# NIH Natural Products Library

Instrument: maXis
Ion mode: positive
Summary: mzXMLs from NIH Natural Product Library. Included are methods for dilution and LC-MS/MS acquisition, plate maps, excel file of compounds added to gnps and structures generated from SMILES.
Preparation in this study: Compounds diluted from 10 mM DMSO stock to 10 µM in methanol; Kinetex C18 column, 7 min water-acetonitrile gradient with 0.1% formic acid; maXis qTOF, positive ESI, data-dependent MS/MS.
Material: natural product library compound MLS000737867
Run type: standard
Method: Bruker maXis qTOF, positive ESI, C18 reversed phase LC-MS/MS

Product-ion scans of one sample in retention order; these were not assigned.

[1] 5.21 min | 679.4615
	679.461  100%
	392.117  20%
	168.039  19%
	226.952  18%
	253.043  17%
	298.184  16%
	427.195  16%
	220.921  15%
	292.897  15%
	410.125  15%
	263.124  15%
	438.195  15%
	624.719  15%
	414.092  14%
	527.830  14%
	639.768  14%
	486.789  14%
	530.632  14%
	559.509  14%
	582.973  14%
	509.828  13%
	599.894  13%
	609.585  13%
	256.088  12%
	366.933  12%
	437.196  12%
	674.049  12%
	418.266  11%
	603.111  11%
	207.090  11%
	274.911  11%
	359.853  11%
	175.096  10%
	344.861  10%
	428.879  10%
	293.954  10%

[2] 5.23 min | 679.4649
	679.459  100%
	456.881  11%
	456.209  9%
	372.102  9%
	303.091  8%
	533.461  8%
	216.928  8%
	596.911  8%
	314.016  8%
	411.081  8%
	487.203  8%
	310.896  8%
	301.082  8%
	519.959  8%
	589.108  8%
	325.889  8%
	641.139  8%
	404.722  7%
	135.917  7%
	288.919  7%
	311.145  7%
	645.445  7%
	327.871  7%
	203.128  6%
	278.215  6%
	437.195  6%
	490.583  6%
	586.073  6%
	672.682  6%
	294.911  6%
	547.010  6%
	650.054  6%
	510.175  6%
	222.115  6%
	645.187  6%
	661.419  6%

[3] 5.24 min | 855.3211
	440.161  100%
	855.316  68%
	438.149  60%
	391.129  47%
	260.082  45%
	311.091  36%
	226.093  35%
	376.859  34%
	343.201  33%
	326.000  29%
	441.155  29%
	565.139  29%
	576.142  27%
	423.170  27%
	442.179  26%
	729.098  25%
	393.905  24%
	563.107  24%
	434.044  23%
	437.838  23%
	493.134  23%
	800.651  23%
	826.091  23%
	428.052  23%
	440.900  23%
	556.872  23%
	362.236  22%
	425.109  22%
	703.599  22%
	396.798  21%
	688.748  21%
	695.098  21%
	163.036  21%
	231.037  21%
	601.266  21%
	692.283  21%

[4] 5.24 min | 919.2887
	790.002  100%
	422.174  66%
	677.984  52%
	349.792  49%
	531.339  48%
	381.140  44%
	284.985  43%
	679.057  41%
	319.942  40%
	342.401  39%
	649.821  38%
	908.394  38%
	341.202  37%
	431.973  37%
	670.845  36%
	691.090  36%
	433.944  35%
	678.103  35%
	700.909  35%
	525.935  34%
	696.001  34%
	585.967  33%
	730.431  33%
	132.984  32%
	404.074  32%
	759.745  32%
	425.158  31%
	661.025  31%
	583.974  31%
	321.936  30%
	543.952  29%
	799.998  29%
	238.951  28%
	421.742  28%
	642.909  28%
	453.961  27%

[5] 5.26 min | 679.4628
	679.463  100%
	355.364  3%
	487.340  3%
	540.597  3%
	669.239  3%
	376.010  3%
	102.017  3%
	497.609  3%
	615.804  3%
	498.559  2%
	539.704  2%
	677.627  2%
	389.195  2%
	646.472  2%
	544.844  2%
	256.089  2%
	389.274  2%
	545.946  2%
	200.939  2%
	673.984  2%
	675.354  2%
	372.825  2%
	266.045  2%
	636.481  2%
	650.086  2%
	619.281  2%
	481.012  2%
	509.381  2%
	531.284  2%
	589.514  2%
	677.570  2%
	253.095  2%
	677.818  2%
	518.871  2%
	276.293  2%
	335.881  2%

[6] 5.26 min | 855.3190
	440.163  100%
	855.318  47%
	200.060  42%
	441.169  30%
	107.969  28%
	121.089  26%
	425.118  26%
	466.839  25%
	262.096  24%
	697.736  23%
	533.264  23%
	576.233  22%
	659.221  22%
	372.982  21%
	422.151  21%
	724.243  21%
	438.144  20%
	470.903  20%
	260.934  19%
	284.116  19%
	268.049  19%
	440.023  19%
	333.140  18%
	424.843  18%
	428.980  18%
	540.204  18%
	260.083  17%
	261.098  17%
	735.670  16%
	421.151  16%
	239.170  15%
	423.081  15%
	440.094  15%
	504.867  15%
	527.173  15%
	575.837  15%

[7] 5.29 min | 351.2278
	225.020  100%
	318.093  89%
	194.974  83%
	293.089  70%
	193.001  64%
	243.054  62%
	267.163  57%
	260.208  53%
	239.031  49%

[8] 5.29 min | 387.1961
	331.127  100%
	331.155  56%
	149.069  52%
	132.049  49%
	231.082  49%
	147.080  46%
	251.214  46%
	175.013  44%
	176.035  44%
	173.003  42%
	137.122  41%
	129.072  40%
	264.868  37%
	227.049  35%
	176.011  33%
	311.085  32%
	257.055  31%
	158.905  26%
	173.045  26%
	211.024  26%
	332.134  23%
	365.829  15%
	365.308  11%

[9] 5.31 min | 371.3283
	268.264  100%
	189.228  25%
	269.269  23%
	158.942  22%
	125.028  21%
	243.098  21%
	99.044  20%
	135.120  20%
	201.153  20%
	154.097  18%
	181.943  17%
	213.998  16%
	324.056  16%
	298.081  14%
	126.022  10%
	189.144  7%

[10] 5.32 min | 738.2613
	404.150  100%
	565.104  87%
	738.255  59%
	327.079  50%
	404.947  49%
	604.428  47%
	107.965  46%
	451.072  46%
	156.951  44%
	401.179  44%
	382.174  42%
	437.195  42%
	565.138  42%
	690.400  42%
	112.076  41%
	671.357  40%
	553.767  38%
	497.795  37%
	375.199  36%
	454.108  36%
	736.339  35%
	349.747  34%
	438.763  34%
	526.771  34%
	635.809  34%
	434.895  33%
	324.887  32%
	542.820  32%
	517.774  30%
	559.124  30%
	684.837  30%
	355.916  29%
	336.052  28%
	218.065  27%
	257.109  27%
	388.112  27%

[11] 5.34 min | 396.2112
	130.070  100%
	248.144  59%
	210.131  56%
	148.112  55%
	265.023  39%
	132.088  36%
	238.056  34%
	216.100  33%
	134.099  33%
	100.860  31%
	143.074  30%
	132.045  29%
	117.069  29%
	167.104  29%
	146.093  27%
	142.064  27%
	144.083  27%
	232.109  27%
	275.158  27%
	118.070  26%
	120.046  26%
	193.039  26%
	330.247  26%
	286.967  25%
	220.106  24%
	250.151  24%
	131.079  22%
	239.154  22%
	233.116  22%
	263.102  20%
	258.893  18%
	159.103  16%
	253.183  16%
	260.137  16%
	263.154  15%

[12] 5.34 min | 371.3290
	268.267  100%
	269.273  71%
	218.085  56%
	292.050  52%
	140.053  48%
	283.120  48%
	255.064  43%
	187.020  42%
	326.076  41%
	341.238  40%
	161.133  38%
	296.869  38%
	123.119  37%
	154.047  35%
	324.152  35%
	196.911  33%
	266.990  29%
	245.075  25%
	271.812  14%
	255.239  5%

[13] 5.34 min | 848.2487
	437.197  100%
	422.173  51%
	438.196  45%
	351.116  31%
	808.001  23%
	303.133  21%
	177.103  21%
	848.243  21%
	295.109  20%
	221.037  20%
	305.912  20%
	226.950  19%
	438.267  19%
	352.134  18%
	524.111  18%
	158.965  18%
	205.105  18%
	310.103  18%
	353.146  17%
	409.320  17%
	434.911  17%
	573.799  17%
	458.717  17%
	381.137  16%
	450.071  16%
	527.159  16%
	118.068  16%
	215.016  16%
	439.197  16%
	340.100  15%
	393.317  15%
	504.818  15%
	456.154  15%
	514.862  15%
	659.231  15%
	437.801  14%

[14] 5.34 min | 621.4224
	621.421  100%
	443.826  52%
	290.186  50%
	437.247  49%
	575.321  49%
	537.404  47%
	226.941  46%
	131.068  42%
	338.882  39%
	259.117  38%
	447.237  36%
	135.078  35%
	339.857  35%
	384.130  35%
	349.226  34%
	404.350  34%
	494.156  34%
	591.163  34%
	107.973  33%
	343.850  33%
	459.280  33%
	556.149  33%
	437.184  32%
	573.098  32%
	157.086  31%
	248.979  30%
	494.855  30%
	333.063  29%
	382.899  28%
	565.140  28%
	382.840  24%
	595.788  11%
	133.982  9%
	397.052  7%

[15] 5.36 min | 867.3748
	453.167  100%
	454.170  24%
	455.167  14%
	437.196  8%
	243.812  4%
	719.952  4%
	536.868  4%
	320.129  4%
	354.692  4%
	349.036  4%
	128.952  4%
	372.774  4%
	435.999  4%
	453.094  3%
	345.172  3%
	453.750  3%
	162.934  3%
	286.876  3%
	371.753  3%
	110.945  3%
	207.930  3%
	234.959  3%
	324.109  3%
	458.524  3%
	280.714  3%
	453.819  3%
	456.689  3%
	466.056  3%
	373.731  3%
	451.380  3%
	495.080  3%
	677.729  3%
	308.797  3%
	421.840  3%
	452.167  3%
	454.063  3%

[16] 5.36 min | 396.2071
	130.067  100%
	132.081  61%
	300.981  56%
	210.140  52%
	233.123  48%
	215.100  45%
	113.011  41%
	146.099  41%
	220.112  40%
	248.149  39%
	219.026  38%
	127.115  37%
	260.872  37%
	145.086  34%
	119.084  33%
	170.060  31%
	249.051  27%
	383.171  24%
	129.077  13%
	338.190  8%

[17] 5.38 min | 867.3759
	453.169  100%
	454.171  27%
	455.167  17%
	456.173  4%
	201.099  3%
	352.256  3%
	394.363  3%
	445.190  3%
	464.854  3%
	301.918  3%
	356.325  3%
	380.829  2%
	414.924  2%
	171.110  2%
	352.379  2%
	451.998  2%
	453.092  2%
	385.786  2%
	514.897  2%
	576.108  2%
	267.130  2%
	361.214  2%
	478.548  2%
	408.704  2%
	453.272  2%
	144.844  2%
	356.077  2%
	456.060  2%
	457.200  2%
	729.199  2%
	380.150  2%
	445.530  2%
	456.290  2%
	263.913  2%
	448.766  2%
	453.535  2%

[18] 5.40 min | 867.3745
	453.171  100%
	454.172  39%
	455.170  37%
	423.871  6%
	319.340  6%
	452.717  5%
	551.558  5%
	117.971  5%
	258.163  5%
	453.731  4%
	514.040  4%
	232.892  4%
	153.808  4%
	437.200  4%
	277.966  4%
	588.741  4%
	602.154  4%
	427.719  4%
	456.341  4%
	460.816  4%
	579.912  4%
	591.104  4%
	453.073  4%
	454.846  4%
	455.007  4%
	434.152  4%
	453.111  4%
	300.868  4%
	742.031  4%
	164.940  3%
	340.845  3%
	458.094  3%
	654.838  3%
	730.775  3%
	324.844  3%
	391.066  3%

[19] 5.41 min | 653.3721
	437.193  100%
	438.199  66%
	434.832  43%
	369.121  30%
	493.222  30%
	492.056  29%
	132.083  28%
	439.198  28%
	577.126  28%
	341.121  26%
	490.785  26%
	283.938  26%
	432.797  26%
	528.000  25%
	182.889  24%
	296.736  24%
	271.113  23%
	270.973  21%
	352.899  20%
	394.897  19%
	388.798  17%
	651.374  17%
	368.112  16%
	496.188  16%
	176.143  15%
	578.715  15%
	501.139  14%
	560.131  11%
	356.979  7%

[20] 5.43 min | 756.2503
	756.250  100%
	400.167  95%
	311.082  42%
	218.066  39%
	422.152  32%
	401.182  27%
	357.089  21%
	312.084  20%
	402.175  17%
	393.146  16%
	439.226  15%
	482.085  15%
	714.782  14%
	246.061  14%
	329.954  13%
	408.229  12%
	448.117  12%
	565.135  12%
	695.103  11%
	156.097  11%
	402.922  11%
	660.800  11%
	308.133  11%
	310.110  11%
	358.100  11%
	511.182  11%
	731.238  11%
	109.053  11%
	132.042  11%
	238.167  11%
	278.198  11%
	243.079  10%
	304.350  10%
	359.089  10%
	437.182  10%
	286.142  10%

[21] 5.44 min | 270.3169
	109.101  100%
	158.195  98%
	151.070  93%
	255.087  84%
	105.073  82%
	153.120  80%
	147.005  70%
	139.091  66%
	151.893  66%
	162.051  48%
	219.997  30%

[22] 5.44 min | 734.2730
	418.183  100%
	400.165  94%
	218.065  63%
	420.191  51%
	401.178  36%
	397.150  32%
	285.721  31%
	418.116  31%
	289.101  26%
	109.103  21%
	246.058  21%
	285.771  21%
	419.189  21%
	562.833  21%
	102.093  21%
	224.903  21%
	566.129  21%
	266.041  20%
	302.734  20%
	186.057  20%
	230.100  20%
	731.270  20%
	117.095  19%
	398.163  19%
	672.769  19%
	177.782  19%
	201.201  19%
	319.194  19%
	437.201  19%
	603.351  19%
	284.850  18%
	396.127  18%
	219.069  18%
	161.198  17%
	220.064  17%
	565.130  17%

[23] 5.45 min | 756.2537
	400.171  100%
	756.248  54%
	401.176  34%
	422.151  31%
	218.064  28%
	311.083  23%
	357.092  19%
	312.089  15%
	112.076  13%
	236.152  11%
	219.067  10%
	423.158  10%
	269.133  8%
	155.116  6%
	403.168  6%
	113.078  6%
	243.083  6%
	402.168  6%
	237.160  6%
	173.072  6%
	270.136  5%
	511.199  5%
	358.092  5%
	424.154  5%
	313.087  5%
	138.095  4%
	612.237  4%
	240.846  4%
	730.984  4%
	181.101  4%
	107.899  4%
	183.905  4%
	271.126  4%
	189.023  4%
	300.826  4%
	394.920  4%

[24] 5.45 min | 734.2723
	218.062  100%
	400.171  100%
	418.179  99%
	419.180  42%
	396.129  41%
	401.172  41%
	247.060  28%
	402.175  28%
	396.161  26%
	219.073  26%
	220.052  24%
	269.126  24%
	192.014  23%
	357.125  22%
	226.961  22%
	246.056  22%
	289.103  22%
	421.186  22%
	303.181  21%
	402.147  21%
	132.047  20%
	208.850  20%
	726.965  20%
	292.030  20%
	358.108  20%
	530.128  20%
	553.846  20%
	175.133  19%
	218.014  19%
	236.156  19%
	259.149  19%
	362.812  19%
	102.086  18%
	286.054  18%
	397.138  18%
	154.096  17%

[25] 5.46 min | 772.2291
	400.168  100%
	438.122  52%
	410.932  49%
	236.153  47%
	485.784  47%
	314.919  46%
	442.849  46%
	598.676  45%
	340.103  42%
	709.083  41%
	150.015  40%
	205.150  38%
	407.835  38%
	480.111  36%
	267.032  34%
	302.852  34%
	590.765  34%
	653.987  34%
	112.073  32%
	401.168  31%
	687.139  30%
	734.038  30%
	402.171  28%
	408.865  27%
	620.687  27%
	439.117  25%
	467.199  25%
	490.754  25%
	437.175  23%
	343.123  19%
	438.341  14%
	284.044  5%
	386.748  5%

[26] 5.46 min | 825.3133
	825.323  100%
	757.239  64%
	398.293  55%
	422.151  49%
	575.028  49%
	328.159  44%
	440.166  44%
	637.922  44%
	329.242  43%
	405.034  41%
	462.154  41%
	428.138  39%
	463.263  39%
	596.181  39%
	738.981  39%
	392.125  38%
	447.788  38%
	528.768  38%
	757.282  38%
	391.116  37%
	303.076  36%
	571.745  36%
	235.930  35%
	171.009  34%
	656.825  34%
	357.099  33%
	432.157  33%
	444.837  33%
	806.281  33%
	470.967  32%
	690.200  32%
	292.033  31%
	335.202  31%
	400.162  31%
	391.152  30%
	758.273  30%

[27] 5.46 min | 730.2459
	418.176  100%
	218.064  58%
	400.170  46%
	419.178  34%
	289.112  23%
	219.068  20%
	330.250  20%
	123.944  19%
	311.931  19%
	437.196  19%
	357.093  19%
	468.086  19%
	484.820  19%
	246.055  19%
	412.818  19%
	302.724  18%
	519.110  18%
	260.098  17%
	605.137  17%
	268.028  17%
	444.904  17%
	230.840  16%
	367.719  16%
	457.549  16%
	463.978  16%
	539.079  16%
	270.134  16%
	107.961  15%
	399.259  15%
	158.962  15%
	376.036  15%
	497.053  15%
	676.579  15%
	132.044  14%
	195.080  14%
	297.119  14%

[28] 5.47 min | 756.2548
	400.171  100%
	756.251  40%
	422.152  32%
	401.174  31%
	311.084  26%
	218.064  22%
	269.133  14%
	357.089  13%
	112.076  11%
	423.156  10%
	155.118  7%
	402.170  6%
	358.088  6%
	219.066  5%
	236.151  5%
	312.086  4%
	286.054  3%
	156.118  3%
	181.098  3%
	243.071  3%
	392.143  2%
	287.049  2%
	511.220  2%
	403.181  2%
	132.045  2%
	313.077  2%
	188.077  2%
	126.091  2%
	511.189  2%
	339.075  2%
	217.891  2%
	424.150  2%
	154.031  2%
	359.096  2%
	640.478  2%
	128.108  2%

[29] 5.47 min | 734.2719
	418.179  100%
	400.173  66%
	218.062  55%
	419.183  47%
	246.056  44%
	102.093  33%
	401.171  19%
	420.176  17%
	289.099  15%
	588.653  14%
	247.065  13%
	418.074  13%
	112.072  12%
	421.150  12%
	219.069  11%
	416.758  11%
	124.845  11%
	347.740  11%
	298.373  11%
	220.067  10%
	648.416  10%
	177.042  10%
	267.101  10%
	712.750  10%
	159.050  10%
	290.111  10%
	295.756  10%
	258.813  10%
	168.897  9%
	400.432  9%
	113.074  9%
	317.096  9%
	471.149  9%
	240.967  9%
	363.370  9%
	264.968  9%

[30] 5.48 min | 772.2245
	772.218  100%
	400.168  74%
	269.134  42%
	401.169  38%
	438.127  34%
	173.074  22%
	537.680  22%
	143.008  22%
	132.993  21%
	252.879  20%
	585.081  19%
	603.816  18%
	381.128  17%
	417.803  17%
	608.382  17%
	715.388  17%
	218.063  16%
	297.116  16%
	366.007  16%
	580.171  16%
	398.357  16%
	401.200  16%
	426.945  15%
	440.106  15%
	440.135  15%
	326.147  15%
	373.059  15%
	604.188  15%
	134.997  14%
	402.170  14%
	527.154  14%
	769.507  14%
	409.086  13%
	134.919  13%
	348.977  13%
	360.118  13%

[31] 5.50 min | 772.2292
	400.171  100%
	772.236  51%
	401.174  21%
	438.127  18%
	246.064  16%
	246.145  15%
	374.053  15%
	373.059  14%
	400.016  14%
	486.815  14%
	226.950  14%
	175.025  13%
	400.490  13%
	400.214  13%
	190.056  13%
	518.227  12%
	524.134  12%
	556.971  12%
	257.870  12%
	170.055  12%
	419.180  11%
	269.131  11%
	298.700  11%
	400.381  11%
	439.123  11%
	358.285  11%
	452.836  10%
	544.765  10%
	613.697  10%
	382.179  10%
	546.350  10%
	402.168  10%
	473.173  10%
	732.887  10%
	753.788  10%
	440.128  9%

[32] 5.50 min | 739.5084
	737.505  100%
	739.513  21%
	402.183  9%
	420.198  8%
	204.006  8%
	737.209  7%
	220.050  6%
	274.130  6%
	183.110  5%
	155.124  5%
	737.257  5%
	256.051  5%
	577.017  5%
	626.782  5%
	393.727  5%
	735.535  5%
	645.096  5%
	737.656  5%
	418.207  5%
	247.061  5%
	643.949  5%
	288.085  5%
	421.179  5%
	218.065  4%
	288.362  4%
	527.882  4%
	667.860  4%
	717.382  4%
	132.047  4%
	367.960  4%
	420.174  4%
	542.732  4%
	578.457  4%
	329.192  4%
	220.085  4%
	248.053  4%

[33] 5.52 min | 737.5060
	737.503  100%
	218.065  21%
	418.178  19%
	400.174  14%
	246.059  13%
	219.068  13%
	419.185  10%
	401.175  10%
	318.103  5%
	646.705  5%
	161.912  5%
	290.102  5%
	102.092  5%
	670.424  5%
	140.107  5%
	402.168  5%
	420.167  5%
	494.545  4%
	155.119  4%
	171.827  4%
	289.104  4%
	112.075  4%
	177.225  4%
	248.069  4%
	709.716  4%
	574.047  4%
	237.170  4%
	630.765  4%
	126.082  4%
	282.110  4%
	366.404  4%
	456.218  4%
	527.859  4%
	220.058  4%
	236.153  4%
	317.105  4%

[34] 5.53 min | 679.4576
	679.458  100%
	594.221  47%
	203.029  45%
	404.787  43%
	107.963  37%
	320.885  37%
	506.823  37%
	327.872  37%
	437.199  36%
	593.755  36%
	313.876  30%
	449.176  30%
	267.134  29%
	321.089  29%
	355.998  29%
	569.117  29%
	676.907  29%
	301.220  28%
	379.976  28%
	428.180  24%
	438.213  22%
	588.249  22%
	596.129  22%
	532.203  21%
	677.383  21%
	548.837  18%
	659.473  18%
	128.948  17%
	591.163  17%
	677.419  15%
	499.159  13%
	368.751  10%
	387.814  10%
	477.317  10%

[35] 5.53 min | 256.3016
	256.300  100%
	167.006  26%
	163.939  24%
	198.116  24%
	140.044  23%
	135.079  21%
	240.066  20%
	248.744  20%
	204.917  18%
	184.205  17%
	166.002  4%

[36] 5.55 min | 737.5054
	737.501  100%
	418.177  33%
	400.172  31%
	246.073  23%
	155.104  22%
	401.181  21%
	236.120  20%
	437.184  20%
	220.074  20%
	419.204  20%
	440.173  20%
	218.060  19%
	248.053  19%
	327.158  19%
	599.145  18%
	566.698  18%
	638.752  18%
	176.051  17%
	269.138  17%
	102.090  16%
	289.102  16%
	402.164  16%
	240.921  16%
	390.134  16%
	421.170  16%
	569.122  16%
	112.075  15%
	100.866  15%
	291.014  14%
	448.273  14%
	593.619  14%
	710.940  14%
	248.226  13%
	419.179  13%
	420.150  13%
	438.196  13%

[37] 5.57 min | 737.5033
	737.496  100%
	418.183  38%
	293.184  35%
	218.061  33%
	282.909  33%
	735.506  33%
	175.019  29%
	488.790  28%
	505.828  28%
	683.113  28%
	715.111  28%
	147.032  27%
	497.785  27%
	289.095  26%
	371.802  26%
	400.174  26%
	532.041  25%
	349.177  24%
	420.166  23%
	358.266  22%
	439.138  22%
	625.387  22%
	325.195  21%
	467.131  21%
	385.235  20%
	397.238  20%
	236.150  20%
	436.049  18%
	359.223  18%
	452.886  18%
	422.319  17%
	666.111  16%
	732.244  12%
	689.578  10%
	567.864  9%
	350.883  7%

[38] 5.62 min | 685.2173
	685.208  100%
	400.176  31%
	311.079  25%
	437.196  25%
	112.077  24%
	401.169  20%
	153.102  19%
	422.143  18%
	178.089  16%
	330.152  15%
	544.731  15%
	218.066  15%
	255.118  14%
	392.065  14%
	219.065  14%
	306.677  13%
	237.159  13%
	243.072  13%
	206.143  13%
	358.092  12%
	402.199  12%
	271.188  12%
	329.126  12%
	155.113  12%
	269.134  11%
	416.063  11%
	250.173  11%
	272.130  11%
	342.868  11%
	438.186  11%
	205.135  10%
	351.121  10%
	357.132  10%
	441.162  10%
	424.156  10%
	293.173  10%

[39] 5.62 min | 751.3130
	437.191  100%
	438.188  62%
	337.103  37%
	321.255  29%
	246.994  27%
	715.398  21%
	133.062  20%
	436.160  20%
	195.956  19%
	435.259  19%
	556.082  19%
	338.101  18%
	702.154  18%
	259.133  17%
	286.936  16%
	592.570  16%
	631.393  16%
	390.872  15%
	437.870  15%
	710.424  15%
	299.167  15%
	394.026  15%
	581.153  15%
	709.305  15%
	483.825  14%
	527.085  14%
	709.365  14%
	711.352  14%
	356.993  14%
	441.275  13%
	449.335  13%
	613.665  13%
	128.952  13%
	440.097  12%
	712.396  12%
	588.759  10%

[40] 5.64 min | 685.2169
	685.212  100%
	400.171  67%
	440.165  21%
	311.085  18%
	218.061  17%
	401.175  14%
	422.149  13%
	326.169  11%
	269.132  9%
	423.158  9%
	270.139  8%
	213.960  8%
	255.116  8%
	282.691  7%
	289.126  7%
	167.106  7%
	650.252  7%
	220.064  7%
	135.127  7%
	282.718  6%
	299.092  6%
	351.122  6%
	367.177  6%
	154.109  6%
	248.091  6%
	416.876  6%
	477.221  6%
	313.086  6%
	327.979  6%
	173.070  6%
	195.767  6%
	396.813  6%
	112.075  6%
	366.198  6%
	398.874  6%
	499.221  6%
